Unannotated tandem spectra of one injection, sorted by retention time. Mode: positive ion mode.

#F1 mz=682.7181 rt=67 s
Peak m/z, RA
200.1448, 3
210.1285, 100
211.2135, 9
212.0529, 5
228.1249, 55
229.1197, 6
355.1157, 6
428.0250, 3
428.3404, 4
455.2702, 27
456.2245, 4
472.8099, 4
473.1207, 7
497.4906, 4
515.5852, 3
555.2635, 29
556.2081, 11
618.8308, 4
623.8676, 4
636.9782, 5
637.9503, 3
644.4164, 3
654.1671, 7
654.2983, 3
654.9758, 6
664.3593, 4
665.0514, 3

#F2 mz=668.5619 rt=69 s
Peak m/z, RA
196.1210, 12
210.1150, 100
214.1723, 18
228.1484, 31
229.1783, 7
285.0531, 4
296.2095, 5
328.1161, 5
336.2732, 5
413.1803, 8
436.9467, 5
441.0563, 7
441.2807, 17
454.8666, 9
455.2519, 24
458.9788, 18
459.8897, 10
484.9612, 5
487.7466, 4
538.6780, 6
540.2429, 8
541.2661, 19
541.8443, 4
542.3574, 5
544.9295, 5
553.2717, 8
555.1558, 8
556.4539, 6
557.2095, 6
561.5217, 6
605.9905, 7
630.3989, 5
640.3764, 16
650.8667, 5
651.6774, 10
658.3705, 5

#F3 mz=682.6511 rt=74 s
Peak m/z, RA
200.1914, 5
210.1100, 100
211.1529, 13
228.1388, 29
229.2051, 4
344.2408, 4
426.1853, 4
428.1740, 6
455.2543, 28
456.2202, 9
467.1782, 3
472.9114, 4
473.3159, 7
474.1951, 6
543.2405, 5
555.2842, 29
556.2102, 3
590.1364, 4
618.4786, 3
636.1803, 4
637.1349, 3
663.2176, 4
664.3394, 4
665.2461, 5
666.0891, 3
673.1156, 3
681.0842, 4

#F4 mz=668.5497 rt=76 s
Peak m/z, RA
196.0788, 17
198.0530, 13
210.1014, 100
214.1741, 13
228.1615, 31
328.2094, 6
339.1470, 7
356.1155, 8
395.0540, 6
409.5039, 6
411.1692, 11
441.1659, 13
455.2406, 9
456.2441, 6
492.9906, 5
537.8654, 5
541.0513, 7
541.3495, 18
542.2839, 15
543.2645, 5
555.1506, 6
564.4288, 8
577.1471, 7
593.3344, 6
597.1779, 5
605.1470, 5
605.7413, 6
606.8352, 5
607.0587, 5
607.8967, 5
620.9844, 5
624.6483, 6
639.0705, 7
639.5547, 7
651.9915, 6
667.0236, 5

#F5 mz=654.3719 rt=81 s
Peak m/z, RA
196.1459, 100
210.1043, 69
211.1225, 19
214.0248, 15
228.0539, 27
276.9905, 15
322.2460, 23
399.3046, 16
414.1482, 21
427.2831, 29
441.2705, 31
445.3014, 20
460.5224, 25
512.1174, 19
541.2910, 44
541.4919, 15
542.1653, 63
544.5217, 20
547.0710, 22
588.9592, 23
589.9591, 17
591.3055, 19
594.1486, 26
594.8035, 24
601.8966, 21
607.2719, 22
608.2339, 17
612.0228, 27
618.8796, 17
622.1161, 27
626.8344, 22
634.8471, 33
635.9457, 20
636.4487, 43
637.0950, 39
638.1469, 21

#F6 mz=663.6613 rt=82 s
Peak m/z, RA
440.7725, 4
454.1019, 7
495.2247, 9
496.2182, 17
549.2690, 6
551.3510, 50
551.7614, 6
552.3160, 28
553.2094, 7
576.9592, 4
590.3031, 6
598.8669, 3
603.0449, 5
605.7827, 7
606.5357, 4
607.3118, 100
608.3256, 51
609.1803, 4
609.3694, 5
618.7319, 4
623.3661, 5
643.6603, 6
647.0835, 7
654.2507, 7

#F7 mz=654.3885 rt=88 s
Peak m/z, RA
196.1363, 100
210.1489, 69
215.0421, 30
320.8970, 24
339.1161, 19
375.1158, 25
382.1779, 15
398.1211, 29
413.2093, 13
441.2722, 16
443.2094, 15
459.2741, 13
466.8722, 33
511.2824, 14
513.4286, 29
527.2670, 56
540.7632, 29
541.3220, 43
542.1962, 16
567.6249, 12
583.3180, 20
589.2099, 13
589.7721, 18
590.9910, 18
592.0240, 49
595.1484, 20
606.9845, 27
608.0907, 19
614.3655, 16
616.4912, 17
622.7818, 32
623.7094, 20
627.1736, 25
635.8968, 16
636.8763, 27
646.5852, 14

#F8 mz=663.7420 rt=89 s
Peak m/z, RA
308.0843, 4
335.0226, 3
408.1129, 4
454.2060, 3
455.1156, 5
471.0219, 3
551.2542, 66
552.2794, 16
555.2416, 4
566.2719, 4
572.0927, 5
599.9377, 5
604.9904, 5
607.2712, 100
608.0927, 13
608.3201, 17
608.6203, 5
609.3679, 11
615.8820, 5
616.8837, 5
628.7121, 6
635.2736, 3
644.8666, 4
646.0240, 5
652.9905, 3

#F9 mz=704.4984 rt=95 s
Peak m/z, RA
335.1506, 12
350.1525, 100
351.0782, 10
351.3004, 8
352.1300, 11
417.3659, 10
449.8969, 9
463.8658, 9
513.8969, 20
543.1156, 9
543.6478, 10
574.9868, 13
577.0872, 23
577.3024, 54
578.2300, 40
579.2084, 13
591.0507, 8
605.1449, 9
616.0297, 9
626.5421, 9
631.7413, 7
641.4328, 10
642.2094, 11
645.0508, 12
657.3354, 9
658.8785, 12
660.2405, 18
666.7135, 12
668.2769, 10
669.0157, 9
676.7764, 9
684.7737, 15
685.8681, 13
686.2033, 15
694.8971, 13
702.7721, 13

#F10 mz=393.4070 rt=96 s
Peak m/z, RA
120.1468, 17
159.0843, 16
169.1468, 13
173.1522, 13
191.9904, 24
211.1783, 8
225.2408, 10
249.1683, 11
251.0591, 25
253.2408, 12
261.0875, 8
266.0221, 10
267.0579, 29
268.1081, 100
269.0262, 47
269.2046, 16
278.8660, 8
283.2045, 19
293.0841, 26
295.1777, 15
296.1467, 13
307.1466, 7
309.3197, 13
313.2092, 9
322.8968, 7
328.9906, 21
330.0841, 7
332.8964, 7
335.3361, 32
369.9357, 12
370.3990, 9
375.0227, 22
375.3727, 11
376.2746, 61
377.2753, 27
379.2089, 10

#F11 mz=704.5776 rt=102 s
Peak m/z, RA
336.1469, 12
338.0558, 8
350.1722, 100
351.2291, 22
353.0844, 18
368.1454, 12
374.0313, 20
402.8033, 9
408.1780, 9
418.9908, 9
477.2566, 15
478.2332, 38
494.9912, 10
495.2394, 25
545.4594, 13
555.9282, 8
570.2723, 10
577.2684, 88
578.0905, 8
579.1167, 10
608.9994, 11
612.8030, 14
623.1759, 11
629.6908, 10
638.9012, 16
641.4089, 32
659.2406, 13
660.4279, 9
671.4279, 10
678.1158, 10
682.8656, 11
683.3666, 15
685.2809, 11
686.0246, 8
687.0361, 17
696.7828, 16

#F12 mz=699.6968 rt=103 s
Peak m/z, RA
199.9311, 3
228.1280, 4
395.4283, 3
402.8655, 4
431.8656, 4
440.2092, 4
444.1892, 6
460.7407, 4
500.9905, 4
516.9649, 3
549.4950, 3
562.2094, 3
568.8347, 4
589.7142, 5
606.1160, 4
652.0010, 4
654.3392, 14
659.6995, 3
661.9906, 3
663.1036, 8
677.9061, 4
678.8034, 3
680.0476, 5
680.3658, 3
681.8984, 6
682.3432, 100
683.3478, 69
684.1895, 5
684.4147, 3

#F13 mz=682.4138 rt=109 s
Peak m/z, RA
200.0881, 5
210.1717, 100
211.1936, 9
228.1253, 56
229.1472, 8
299.0529, 5
328.1166, 6
334.2271, 9
338.1156, 9
397.2413, 4
398.1073, 8
436.8967, 5
455.1598, 19
455.3908, 7
472.1824, 10
473.1208, 17
543.7721, 4
551.2404, 5
555.2311, 42
556.1973, 5
556.4663, 4
568.3346, 4
573.8839, 4
626.2513, 6
629.0546, 5
636.7145, 5
638.8027, 4
643.0219, 4
645.9017, 4
654.3609, 13
657.2814, 6
665.3037, 5
669.4433, 13
671.0871, 5
671.3104, 4
679.3367, 6

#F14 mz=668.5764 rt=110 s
Peak m/z, RA
196.1043, 87
196.2336, 19
210.1280, 99
211.0425, 31
214.0085, 54
214.1976, 34
216.8969, 18
228.0594, 100
281.9612, 31
338.0530, 18
347.3658, 26
387.1165, 18
455.2520, 26
535.8406, 20
541.1995, 80
542.2402, 28
551.0540, 26
555.1776, 40
556.2509, 19
557.3257, 37
582.7405, 25
591.9316, 20
592.6780, 27
605.8964, 27
621.0220, 17
621.5341, 27
628.9279, 18
639.3032, 31
640.2870, 41
641.6169, 24
643.9291, 36
649.2436, 18
650.1738, 27
651.2870, 49
656.1170, 26
664.2095, 19

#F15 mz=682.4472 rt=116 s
Peak m/z, RA
200.1837, 9
210.1002, 100
211.1815, 25
228.1630, 48
295.8655, 5
351.2411, 5
454.7512, 5
455.1685, 8
458.3968, 6
471.2957, 4
472.3660, 12
473.2499, 5
489.7403, 6
528.0852, 4
537.8343, 4
541.6470, 8
555.2627, 35
556.2880, 7
557.0842, 4
571.7724, 6
607.0181, 6
609.7734, 7
617.0844, 5
618.2322, 6
620.1780, 7
622.4592, 4
622.9301, 4
626.0241, 6
635.9315, 6
638.1632, 13
645.0845, 4
650.6115, 5
654.4914, 5
662.9587, 5
664.7546, 7
680.3857, 6

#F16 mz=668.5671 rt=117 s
Peak m/z, RA
196.1663, 21
199.9482, 12
201.1158, 5
210.1349, 100
211.1006, 20
228.1515, 14
275.9906, 6
314.1746, 9
334.0844, 6
339.2325, 5
354.3030, 5
377.1504, 7
412.1660, 8
441.1603, 15
455.1696, 25
479.5844, 9
503.8977, 5
524.1780, 5
538.3031, 5
541.1011, 9
555.2518, 9
556.1614, 16
591.7404, 8
614.1511, 8
622.1365, 7
622.7687, 10
624.6823, 7
629.9282, 9
632.3975, 6
635.9913, 9
640.3939, 14
648.8972, 6
649.0979, 6
649.2750, 8
650.0989, 24
659.4339, 7

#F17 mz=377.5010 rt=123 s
Peak m/z, RA
132.0841, 16
142.0528, 25
154.8659, 37
155.1493, 22
157.1299, 92
158.1154, 34
159.0523, 85
159.9591, 40
171.1340, 100
175.0221, 40
195.1320, 61
197.0922, 77
198.0846, 20
208.9632, 18
210.1469, 27
213.1112, 34
225.1637, 76
250.0219, 38
250.9241, 44
251.1892, 83
252.1777, 30
253.1615, 50
255.1115, 19
261.0531, 57
271.2397, 27
281.1575, 31
283.1889, 37
291.0844, 24
295.0533, 20
297.1158, 36
309.1461, 37
314.0218, 43
353.6782, 38
355.9327, 38
359.6783, 69
360.0338, 29

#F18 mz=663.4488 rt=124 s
Peak m/z, RA
306.8969, 5
339.0842, 4
354.2572, 6
383.8031, 4
406.0218, 5
409.9311, 4
420.0530, 3
450.0081, 4
454.1435, 5
495.2434, 18
496.0453, 5
496.3089, 4
498.3970, 4
531.9003, 5
535.0538, 5
551.2440, 52
552.2155, 22
552.3527, 5
587.7408, 5
601.2393, 4
606.0012, 5
606.3672, 4
607.3434, 100
608.3219, 45
609.0577, 7
615.9660, 8
616.9838, 4
617.9612, 4
619.9281, 5
634.5883, 6
638.3454, 6
639.9914, 5
642.0478, 4
643.9204, 14
645.1141, 8
647.1378, 4

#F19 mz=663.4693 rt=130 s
Peak m/z, RA
265.9593, 4
334.1191, 4
335.0341, 7
376.0843, 5
378.2408, 5
406.0382, 4
416.8969, 5
423.7408, 5
471.2748, 4
479.0844, 5
495.2630, 13
511.2415, 4
530.0530, 6
534.1155, 5
548.9910, 8
551.2568, 43
552.1910, 13
554.1158, 4
589.8986, 10
591.1252, 7
597.0221, 6
600.0219, 6
606.8658, 8
607.3081, 100
607.7729, 6
608.2650, 31
609.3053, 5
616.9398, 4
624.8257, 9
639.4284, 4
643.8181, 7
644.8877, 4
646.1592, 4
646.5240, 6
647.2188, 5
653.3648, 6

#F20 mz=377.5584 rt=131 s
Peak m/z, RA
140.9275, 6
157.1349, 7
159.0725, 28
169.0593, 6
171.0594, 11
171.1994, 8
196.1055, 5
197.0611, 13
198.0933, 10
199.1576, 14
210.1646, 5
223.1148, 4
224.1778, 5
227.0520, 4
240.1796, 9
251.1679, 100
253.1154, 15
255.0531, 4
278.0532, 10
278.8043, 4
279.1494, 8
281.2218, 7
283.1724, 5
287.0546, 7
293.2007, 20
294.1467, 10
295.2811, 21
297.2716, 6
311.2418, 8
313.1155, 4
335.1469, 6
341.2719, 5
358.0560, 18
359.8537, 16
362.2101, 9
366.0839, 4

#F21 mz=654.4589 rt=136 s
Peak m/z, RA
196.1106, 100
210.0615, 16
211.1859, 35
214.1335, 53
215.1668, 24
276.2095, 25
407.7721, 19
413.9904, 17
417.7089, 19
438.4568, 17
444.2372, 21
445.1788, 34
446.1165, 31
468.1784, 22
475.2093, 18
500.0551, 20
513.5870, 15
521.9885, 33
524.0842, 23
541.2307, 20
542.8364, 22
545.5189, 35
559.2404, 18
560.2725, 24
565.9008, 44
583.1182, 19
593.2091, 23
604.0229, 31
616.9930, 20
619.0488, 16
633.3721, 27
636.9658, 35
637.7092, 27
637.9453, 22
644.5533, 17
647.1141, 16

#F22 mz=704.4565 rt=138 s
Peak m/z, RA
350.2288, 76
351.1697, 15
368.1510, 12
447.1469, 16
464.3029, 10
477.1690, 12
477.3615, 10
494.2729, 11
496.1782, 12
516.8029, 10
576.0792, 10
577.3140, 100
578.2912, 45
579.3259, 14
598.0219, 25
632.4905, 10
640.1061, 22
644.4610, 10
644.7140, 15
646.8974, 11
657.1884, 10
657.7706, 21
659.1340, 10
662.6783, 13
664.9904, 14
665.9595, 13
676.6290, 24
685.0800, 13
686.5251, 12
687.2166, 23
687.3687, 14
688.1467, 14
694.4595, 12
697.8351, 10
700.3340, 12
702.2715, 10

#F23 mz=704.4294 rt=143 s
Peak m/z, RA
210.0842, 12
223.0842, 12
349.2728, 24
350.1378, 99
351.2419, 24
382.2405, 16
448.2094, 11
470.0168, 11
479.5857, 16
491.8980, 27
493.2402, 25
496.1154, 14
533.1788, 16
537.0845, 13
568.9071, 19
575.6490, 23
577.3113, 100
608.1161, 16
608.9279, 13
621.7103, 14
630.8973, 11
638.6783, 27
640.9279, 16
641.3384, 20
641.9214, 17
642.1243, 14
652.1778, 13
656.6939, 17
657.7408, 21
658.9919, 13
660.6782, 17
665.3033, 11
670.9608, 11
674.9905, 20
682.4586, 21
685.9508, 34

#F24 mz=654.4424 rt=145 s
Peak m/z, RA
196.1714, 100
200.1783, 42
210.0849, 81
211.2094, 49
214.1439, 33
319.2405, 23
333.0527, 21
355.8658, 21
388.7716, 20
430.3044, 36
441.2823, 77
445.0696, 33
456.3030, 74
463.8064, 20
512.8124, 25
537.8405, 20
541.1625, 96
542.3674, 39
544.4303, 22
562.1105, 61
566.1909, 24
581.5530, 20
591.9315, 31
592.2782, 61
593.1467, 22
594.6468, 54
598.8655, 37
605.4595, 29
607.9604, 36
610.2031, 71
617.8345, 31
619.5670, 40
626.2458, 77
627.3655, 44
630.2733, 22
643.8971, 27

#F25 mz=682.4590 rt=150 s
Peak m/z, RA
200.0132, 19
210.1716, 100
211.1312, 26
228.1148, 38
328.2915, 5
398.0779, 5
428.2406, 5
428.8356, 8
445.2197, 5
455.2404, 38
456.2095, 7
471.1237, 5
472.2450, 10
483.4592, 8
496.0539, 7
499.4281, 6
543.1155, 6
546.1094, 9
555.4159, 23
556.2161, 16
560.1479, 8
569.1683, 7
600.4285, 6
623.5269, 7
630.6783, 11
634.8671, 5
637.0672, 6
645.8656, 7
646.2134, 8
654.3303, 10
662.9293, 6
663.3002, 8
663.4614, 7
665.9592, 5
669.3344, 7
672.5847, 5

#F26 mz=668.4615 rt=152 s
Peak m/z, RA
187.0532, 9
210.1479, 100
212.0843, 14
214.0452, 13
228.1439, 18
310.0330, 10
314.1673, 28
328.1167, 7
338.0421, 8
403.9596, 16
405.9909, 11
427.0554, 7
428.9944, 8
441.1485, 32
457.1866, 8
459.0838, 23
474.1789, 8
533.1475, 7
540.7410, 10
553.7094, 13
555.2196, 46
575.8940, 18
578.9595, 7
582.0847, 18
597.9283, 10
602.1781, 11
620.9667, 10
621.5258, 21
622.0625, 13
639.5845, 22
640.3267, 21
643.2721, 9
648.7736, 14
649.5529, 8
650.1363, 13
650.7425, 12

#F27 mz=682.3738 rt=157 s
Peak m/z, RA
200.8095, 9
210.1365, 100
211.1066, 17
228.0730, 46
328.1541, 6
336.0849, 6
416.0544, 6
452.1159, 5
455.0277, 6
455.2409, 16
456.2599, 7
469.2719, 6
471.2621, 13
472.0696, 6
472.3238, 14
473.1519, 15
473.9437, 5
526.9597, 4
530.2092, 6
532.1180, 6
546.3654, 9
555.2462, 18
555.7772, 4
592.5844, 8
633.6155, 6
635.0873, 13
636.2117, 5
637.9594, 12
644.2133, 5
654.1937, 14
659.5232, 8
662.9695, 10
663.7092, 8
664.2736, 8
680.2752, 4
682.3713, 35

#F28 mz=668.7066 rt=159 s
Peak m/z, RA
210.0861, 100
211.1147, 20
214.1437, 29
228.1230, 86
228.9901, 18
244.1156, 19
328.3367, 17
338.1158, 19
428.0900, 27
429.0220, 16
457.9922, 22
458.6620, 20
460.0845, 33
461.9296, 19
493.8345, 32
494.9501, 19
498.8347, 15
530.8214, 15
541.3889, 20
552.1783, 15
555.2134, 30
570.2764, 19
583.4908, 20
603.6171, 24
605.9319, 17
607.2748, 22
620.9055, 18
640.3516, 32
640.5928, 22
640.9984, 17
644.1470, 20
644.8966, 29
650.1688, 46
651.2443, 34
651.5661, 16
659.4624, 20

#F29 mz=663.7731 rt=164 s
Peak m/z, RA
335.2726, 5
452.1506, 7
452.7851, 7
454.1871, 5
468.3038, 5
492.0422, 4
495.2371, 19
496.1908, 5
498.9905, 4
499.9301, 5
521.0220, 5
527.8147, 6
532.4280, 5
551.2612, 71
552.3854, 23
569.8475, 5
599.1852, 13
601.7551, 6
602.3351, 5
603.1477, 5
606.6899, 5
607.3174, 100
608.3113, 24
609.4103, 5
618.1349, 8
618.9562, 10
624.9360, 4
628.2025, 7
628.8345, 8
630.7504, 8
643.0875, 12
643.8220, 6
645.0754, 5
645.9763, 10
647.0109, 6
662.2245, 7

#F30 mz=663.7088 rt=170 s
Peak m/z, RA
334.1057, 7
336.2242, 13
339.1469, 6
352.1173, 6
404.8050, 4
418.1780, 5
434.8667, 4
463.1244, 8
469.2338, 7
494.2548, 4
495.2862, 23
496.1488, 6
508.2620, 6
544.7406, 8
551.2528, 67
552.2691, 30
553.3979, 8
560.1157, 5
575.9595, 5
583.9904, 5
590.4767, 6
601.9785, 5
607.2966, 100
608.3167, 42
608.9116, 5
618.7273, 5
619.0182, 8
624.9905, 7
635.0236, 5
644.7094, 5
645.0472, 9
646.2685, 9
647.9424, 6
653.2109, 5
654.2101, 5
660.5217, 5

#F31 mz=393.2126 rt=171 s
Peak m/z, RA
148.9975, 17
155.9907, 14
157.0773, 19
167.0534, 9
170.8970, 18
177.0221, 9
187.0743, 13
209.2032, 10
210.0761, 23
213.1786, 19
215.1158, 13
217.0224, 12
241.1195, 10
248.8980, 21
252.1733, 18
267.1338, 28
268.1153, 100
269.1876, 32
269.9922, 9
270.2140, 13
277.0938, 14
289.3031, 12
291.1780, 14
309.2074, 10
324.0265, 9
335.2805, 29
352.1366, 17
360.4248, 9
363.9909, 10
365.3031, 9
372.7684, 22
373.4026, 14
375.2966, 38
376.2098, 14
377.3231, 19
386.4706, 23

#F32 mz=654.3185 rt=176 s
Peak m/z, RA
196.1049, 100
211.0847, 20
214.1298, 45
261.9271, 19
334.1153, 29
394.9588, 33
396.2407, 18
399.1152, 17
419.2734, 21
438.5252, 18
441.1733, 21
442.4592, 36
487.9904, 20
495.8028, 31
519.0842, 19
524.1873, 33
527.2339, 33
531.6884, 23
535.9904, 22
541.2267, 39
558.3030, 30
563.1658, 18
563.9908, 26
578.1561, 17
580.1542, 25
590.3490, 20
591.8665, 20
606.6468, 16
607.7717, 18
608.1111, 35
609.9696, 23
619.0661, 25
621.8967, 20
626.2292, 75
630.7520, 20
631.1888, 22

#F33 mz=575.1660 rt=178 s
Peak m/z, RA
208.1400, 32
213.8967, 25
226.0873, 26
253.9283, 24
308.8982, 28
322.0843, 30
331.0877, 100
331.2858, 27
388.4152, 26
389.0903, 29
401.2161, 67
403.9280, 35
427.0842, 23
428.1565, 41
445.1654, 30
453.3359, 26
462.1784, 28
470.0220, 27
471.1783, 43
472.7719, 30
480.8264, 27
485.0842, 26
486.0847, 44
502.3787, 24
510.0216, 27
511.7456, 44
516.0219, 31
528.1493, 99
529.2922, 59
529.9249, 58
533.4906, 37
546.2202, 65
553.3734, 44
556.0991, 42
556.3077, 28
558.1296, 52

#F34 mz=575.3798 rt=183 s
Peak m/z, RA
213.0219, 10
246.0532, 10
295.9593, 9
296.1881, 9
313.1178, 9
314.1764, 33
326.3342, 9
331.1031, 100
340.2095, 9
346.9297, 12
367.1781, 12
395.1154, 9
428.0545, 22
429.2973, 22
443.1157, 9
458.2336, 31
469.4595, 13
470.2086, 27
484.0350, 9
493.0849, 17
497.9300, 8
499.0534, 18
510.6710, 9
511.0805, 14
512.0620, 17
513.1028, 19
513.4047, 11
514.0706, 14
525.9905, 11
528.9642, 12
529.2684, 31
537.1780, 9
546.2402, 23
547.6198, 9
557.9537, 16
558.8687, 15

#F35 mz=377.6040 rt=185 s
Peak m/z, RA
123.0758, 10
133.1320, 14
137.0836, 8
155.1470, 7
157.1143, 35
159.1208, 35
171.1195, 19
185.0213, 7
194.9285, 7
195.1182, 13
201.1470, 7
209.2407, 15
239.1777, 13
244.8969, 11
251.2119, 100
252.1854, 18
253.1062, 24
254.2094, 12
263.1428, 12
265.2407, 8
270.1154, 10
282.8657, 9
305.1500, 10
309.2724, 14
312.1155, 6
322.1603, 22
329.1153, 6
331.8973, 19
335.2404, 6
338.3055, 11
341.1469, 9
343.1798, 13
347.9905, 15
358.9779, 14
360.0821, 8
376.0219, 12

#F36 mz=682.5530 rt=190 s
Peak m/z, RA
200.1359, 7
210.1228, 100
210.7718, 7
211.1017, 32
228.1132, 50
229.7541, 10
307.0218, 7
324.9905, 8
398.1223, 9
427.8354, 8
429.2368, 9
443.8654, 6
455.2233, 19
472.2646, 28
472.9718, 13
473.2676, 23
533.9425, 8
555.2668, 58
556.0787, 10
556.2411, 9
570.0151, 10
574.8075, 12
610.7091, 13
618.9464, 8
619.7511, 6
620.1740, 9
627.0853, 13
634.7452, 9
645.7139, 7
659.6816, 13
663.7383, 10
664.9748, 13
665.2960, 12
668.2749, 8
673.5257, 7
678.5452, 9

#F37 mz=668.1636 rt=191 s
Peak m/z, RA
210.1621, 100
214.0647, 42
228.1214, 40
315.2406, 13
334.0848, 12
338.1020, 13
382.4621, 19
383.9388, 13
428.2101, 18
438.9849, 13
441.1941, 19
445.1446, 15
455.2099, 15
463.1468, 11
536.8677, 15
541.3500, 13
542.2065, 26
547.1501, 13
554.1284, 19
555.4016, 17
556.3058, 17
566.9288, 13
579.8341, 13
605.6779, 14
606.9908, 17
621.6799, 11
621.9137, 12
627.7409, 22
640.2195, 38
643.6063, 13
648.9283, 18
649.4605, 12
650.1278, 12
650.4932, 12
650.8522, 13
657.5533, 18

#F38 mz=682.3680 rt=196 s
Peak m/z, RA
200.0830, 11
210.1708, 100
211.1421, 16
228.1310, 16
310.1197, 4
346.0846, 4
371.9282, 5
409.1469, 5
425.9195, 6
455.1703, 9
456.2613, 5
462.8344, 5
472.1712, 5
473.3703, 10
492.6791, 4
551.9574, 6
555.1397, 20
555.3879, 10
556.2517, 5
602.1718, 7
608.4389, 6
618.0709, 6
618.7278, 7
620.0284, 6
620.5572, 4
634.3654, 5
635.0787, 6
638.0966, 4
641.8970, 4
645.4549, 7
651.4907, 6
654.4099, 11
655.2366, 5
659.5224, 5
664.2709, 4
675.7719, 6

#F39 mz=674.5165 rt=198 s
Peak m/z, RA
244.1101, 23
245.0255, 4
431.0986, 4
504.1787, 100
505.1699, 33
506.2655, 3
655.0831, 3

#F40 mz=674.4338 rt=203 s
Peak m/z, RA
244.1020, 22
245.1415, 4
504.1908, 100
505.1675, 22
655.0709, 4
668.4285, 3

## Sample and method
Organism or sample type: Fungi
MS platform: amaZon X
Preparation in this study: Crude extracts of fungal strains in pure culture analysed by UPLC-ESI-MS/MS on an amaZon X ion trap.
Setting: root endosphere isolate
Material: crude extract of pure fungal culture
Method: UPLC-ESI-MS/MS, amaZon X
Project: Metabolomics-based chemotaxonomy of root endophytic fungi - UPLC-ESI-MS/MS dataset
